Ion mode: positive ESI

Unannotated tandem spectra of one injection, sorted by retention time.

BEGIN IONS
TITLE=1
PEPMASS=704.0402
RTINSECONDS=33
275.0006 79
321.1180 84
456.8452 79
527.0060 79
602.0133 115
621.9946 82
622.0313 124
644.0128 999
645.0284 101
659.9146 93
END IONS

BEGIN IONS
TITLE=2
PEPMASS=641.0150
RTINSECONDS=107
158.9937 880
218.0147 761
250.9524 547
285.0551 999
348.9508 500
385.9775 666
488.7190 547
587.9022 666
602.0330 738
622.0150 595
END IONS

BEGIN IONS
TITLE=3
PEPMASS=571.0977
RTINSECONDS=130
226.0264 26
293.0123 169
301.0728 999
302.0748 119
303.0723 39
311.0266 21
319.0845 24
END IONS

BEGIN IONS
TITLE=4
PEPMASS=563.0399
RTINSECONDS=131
135.0036 55
199.9938 76
271.0322 77
272.0178 76
279.0929 227
293.0147 999
294.0088 302
295.0045 74
363.0110 63
418.0026 59
END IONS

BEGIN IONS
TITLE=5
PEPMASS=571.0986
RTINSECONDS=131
247.9975 22
293.0132 192
294.0161 20
294.9990 26
301.0726 999
302.0727 171
302.1443 36
303.0565 30
303.0782 21
326.9933 28
END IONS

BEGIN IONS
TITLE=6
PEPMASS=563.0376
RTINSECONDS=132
156.0096 76
224.0416 47
271.0332 63
293.0135 999
294.0204 142
295.0070 68
311.0276 148
362.9935 76
401.0430 84
406.9406 49
END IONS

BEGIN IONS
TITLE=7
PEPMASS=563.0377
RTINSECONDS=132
274.9293 54
293.0152 999
294.0104 139
295.0047 115
301.0879 51
311.0282 88
326.9634 52
334.0524 57
344.9939 118
362.9759 48
END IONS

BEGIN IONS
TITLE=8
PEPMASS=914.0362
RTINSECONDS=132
293.0119 999
293.0805 83
294.0192 175
296.0073 97
313.0522 86
585.9930 86
644.0134 139
645.0032 111
757.8764 134
822.1124 92
END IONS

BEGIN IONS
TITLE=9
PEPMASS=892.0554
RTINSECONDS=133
156.0118 183
245.9326 84
271.0285 276
272.0416 175
558.0128 143
622.0291 999
623.0309 221
739.4628 80
766.9443 90
775.8499 95
END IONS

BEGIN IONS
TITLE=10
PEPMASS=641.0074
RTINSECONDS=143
177.0090 240
228.9084 240
331.0054 240
368.9816 361
476.1563 240
499.2547 268
512.8129 240
542.1434 259
610.7260 268
640.9991 999
END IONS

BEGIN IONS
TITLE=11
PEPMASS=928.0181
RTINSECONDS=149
307.0041 999
308.9972 497
360.9465 86
378.9972 168
509.4960 97
621.1946 88
624.9890 97
627.9819 91
631.3651 97
644.0118 221
END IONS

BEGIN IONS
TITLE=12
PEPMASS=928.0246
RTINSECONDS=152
307.0033 999
308.1673 104
308.9977 305
311.0076 125
327.1811 98
375.4465 104
569.9768 98
626.9935 107
643.9682 104
644.0109 430
END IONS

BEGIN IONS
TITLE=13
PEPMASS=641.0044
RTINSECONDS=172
237.0828 530
293.1260 510
327.3111 632
329.1173 490
377.1313 490
400.9901 530
433.1797 592
598.0406 530
602.0132 999
622.3160 530
END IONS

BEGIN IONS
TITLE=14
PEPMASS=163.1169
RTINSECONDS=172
98.0146 768
101.0984 922
117.0540 512
126.0551 922
127.0924 640
128.0212 512
148.0522 487
149.0653 563
161.0132 640
163.1198 999
END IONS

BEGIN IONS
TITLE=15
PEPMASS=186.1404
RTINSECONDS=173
84.9572 100
93.0346 104
98.9792 128
145.0984 86
152.9859 100
160.0401 83
163.1159 999
164.0607 104
181.1224 570
182.1334 135
END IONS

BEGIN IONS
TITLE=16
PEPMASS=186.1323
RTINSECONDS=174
75.0258 102
132.0268 96
143.9929 111
144.9943 129
148.0581 96
154.1013 108
163.1143 999
164.1255 108
181.1253 643
182.1297 138
END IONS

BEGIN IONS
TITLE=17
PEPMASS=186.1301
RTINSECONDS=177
75.0268 111
117.0728 76
117.9836 74
142.0772 81
155.0330 78
162.0538 74
163.1143 999
167.0302 76
181.1263 446
186.1268 196
END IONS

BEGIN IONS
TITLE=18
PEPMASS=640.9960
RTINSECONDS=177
86.0945 603
153.0626 562
238.0414 500
266.9757 583
326.9671 666
372.2011 603
393.2118 728
434.9436 583
485.4827 562
602.0283 999
END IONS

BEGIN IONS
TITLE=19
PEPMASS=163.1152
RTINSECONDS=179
117.0563 222
128.0543 430
133.0356 215
137.0554 583
140.0588 770
143.8954 215
148.0558 215
149.0640 923
151.0618 451
160.0705 999
END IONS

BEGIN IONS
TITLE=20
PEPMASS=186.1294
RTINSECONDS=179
75.0240 126
107.0464 67
117.0772 82
127.0710 103
145.1062 321
163.1146 922
165.1134 200
169.1229 82
181.1273 999
186.1281 421
END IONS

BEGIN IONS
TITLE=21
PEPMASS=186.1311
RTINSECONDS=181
75.0214 84
89.0411 87
123.0803 82
127.0963 101
145.1039 129
163.1159 999
164.0620 87
176.0757 84
181.1266 676
186.1313 428
END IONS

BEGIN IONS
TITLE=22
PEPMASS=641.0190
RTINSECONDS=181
206.1062 245
232.1467 254
335.9658 336
362.0866 336
415.7043 254
439.0533 272
494.5239 254
550.8480 245
583.2952 272
602.0254 999
END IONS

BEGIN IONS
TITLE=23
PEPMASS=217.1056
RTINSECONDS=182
75.0266 64
145.1130 54
171.1914 56
183.0078 71
185.0352 64
189.0192 61
191.0195 66
200.1963 61
205.0925 59
217.1050 999
END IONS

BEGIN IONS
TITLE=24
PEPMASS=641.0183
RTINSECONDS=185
249.0053 729
259.0738 621
274.9336 999
350.9164 621
400.9800 621
447.1454 648
472.9856 702
497.0087 783
540.0058 756
622.0154 783
END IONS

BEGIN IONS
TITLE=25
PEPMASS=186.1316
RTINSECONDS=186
79.0198 90
127.0935 108
145.1042 131
152.0602 66
161.0984 57
163.1144 999
165.0024 55
181.1245 320
182.1268 142
186.1325 192
END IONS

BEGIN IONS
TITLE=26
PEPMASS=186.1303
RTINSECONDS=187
75.0268 96
97.0470 196
125.0583 86
145.1078 86
147.0155 103
160.0190 79
163.1148 999
164.1335 107
181.1236 386
186.1272 303
END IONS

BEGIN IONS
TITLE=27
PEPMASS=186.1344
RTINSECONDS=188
75.0199 76
77.0021 90
137.0561 73
145.1072 227
161.9891 85
163.1149 999
171.0692 78
181.1256 446
181.9476 80
182.1309 144
END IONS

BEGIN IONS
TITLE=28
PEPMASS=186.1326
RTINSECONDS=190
79.0568 105
127.0930 205
135.0294 109
135.0796 115
145.1031 211
146.1078 270
163.1146 999
164.0559 127
164.1165 230
181.1235 620
END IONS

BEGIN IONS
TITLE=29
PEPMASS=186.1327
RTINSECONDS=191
75.0252 86
127.9562 42
143.1084 41
145.1034 99
163.1158 999
164.0647 41
164.1176 93
165.0632 39
181.1261 319
186.1306 228
END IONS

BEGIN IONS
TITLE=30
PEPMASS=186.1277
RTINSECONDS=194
79.0207 143
84.9602 143
93.0405 108
127.0919 127
145.1059 447
163.1157 999
164.1228 165
181.1259 552
182.1278 111
186.1279 330
END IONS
